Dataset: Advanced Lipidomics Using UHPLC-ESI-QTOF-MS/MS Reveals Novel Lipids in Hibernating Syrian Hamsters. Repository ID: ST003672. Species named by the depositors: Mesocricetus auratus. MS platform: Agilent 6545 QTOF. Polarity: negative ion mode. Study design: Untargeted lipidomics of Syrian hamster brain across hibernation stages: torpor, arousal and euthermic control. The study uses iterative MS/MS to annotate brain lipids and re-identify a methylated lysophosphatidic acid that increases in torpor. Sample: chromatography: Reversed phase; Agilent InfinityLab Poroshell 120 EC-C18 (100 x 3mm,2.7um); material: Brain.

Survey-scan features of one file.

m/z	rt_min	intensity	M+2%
641.509	5.87	7.9e2	-
856.651	5.88	2.6e3	-
780.528	5.89	1.4e3	-
473.385	5.90	1.7e3	-
733.548	5.90	8.6e2	-
479.373	5.92	6.3e2	-
469.293	5.92	8.4e2	-
167.975	5.93	6.8e2	-
427.018	5.95	7.3e2	-
411.383	5.96	6.6e2	-
168.972	5.96	1.9e3	-
132.923	5.97	6.1e2	-
833.517	5.97	7.9e2	-
417.333	5.99	1.9e3	-
467.410	6.00	6.8e2	-
983.019	6.00	9.0e2	-
859.524	6.00	1.3e3	-
940.524	6.00	5.8e2	-
96.960	6.01	7.2e2	-
858.521	6.02	3.9e3	-
939.520	6.02	9.2e2	-
418.339	6.02	6.9e2	-
904.618	6.02	7.4e2	-
469.005	6.02	7.3e2	-
185.081	6.02	6.9e2	-
142.020	6.03	8.1e2	-
569.452	6.03	6.1e2	-
793.504	6.03	9.3e2	-
253.082	6.03	5.8e2	-
228.938	6.04	6.0e2	-
566.478	6.04	1.4e3	-
790.502	6.04	6.0e2	-
791.506	6.05	6.5e2	-
792.528	6.06	6.2e2	-
383.316	6.07	5.8e2	-
835.589	6.08	1.1e3	-
102.964	6.08	6.1e2	-
719.486	6.08	9.8e2	-
862.616	6.09	1.1e3	-
878.612	6.09	1.5e3	17
834.585	6.09	2.3e3	-
916.592	6.09	6.8e2	-
340.204	6.09	6.4e2	-
475.390	6.12	1.1e3	-
433.369	6.12	5.9e2	-
804.519	6.12	1.0e3	-
863.620	6.12	6.5e2	-
449.339	6.13	8.2e2	-
185.081	6.13	6.4e2	-
319.231	6.14	7.3e2	-
469.297	6.15	1.0e3	-
451.330	6.15	7.7e2	-
876.631	6.16	7.5e2	-
145.050	6.16	7.4e2	-
840.656	6.16	1.5e3	-
131.034	6.16	8.1e2	-
976.935	6.16	6.2e2	-
936.438	6.16	6.0e2	-
904.653	6.17	9.3e2	-
806.541	6.17	7.6e2	-
803.446	6.17	6.4e2	-
127.076	6.17	6.2e2	-
500.403	6.17	5.8e2	-
468.282	6.17	2.7e3	-
983.019	6.17	9.9e2	-
801.942	6.18	3.1e3	-
841.659	6.18	8.4e2	-
926.672	6.18	6.9e2	-
499.400	6.18	1.5e3	-
903.651	6.18	1.5e3	-
1626.869	6.19	1.4e3	-
1566.848	6.19	1.2e3	-
299.258	6.19	6.4e2	-
802.444	6.19	3.4e3	-
173.081	6.19	6.0e2	-
771.931	6.19	1.9e3	-
171.066	6.19	1.3e3	-
745.501	6.20	1.3e3	-
1627.871	6.20	1.1e3	-
769.501	6.21	1.8e3	-
806.497	6.21	7.7e2	-
860.601	6.23	6.8e2	-
183.102	6.23	9.9e2	-
123.968	6.24	6.4e2	-
265.007	6.24	6.3e2	-
963.491	6.29	5.9e2	-
742.537	6.29	5.8e2	-
952.500	6.31	8.3e2	-
352.998	6.31	6.5e2	-
756.518	6.31	6.2e2	-
780.518	6.31	5.9e2	-
551.011	6.32	6.0e2	-
111.004	6.33	1.2e3	-
953.001	6.33	9.5e2	-
1006.008	6.33	6.3e2	-
167.976	6.34	6.5e2	-
986.545	6.36	7.4e2	-
838.640	6.36	5.8e2	-
904.542	6.37	2.1e3	25
825.546	6.37	1.7e3	-
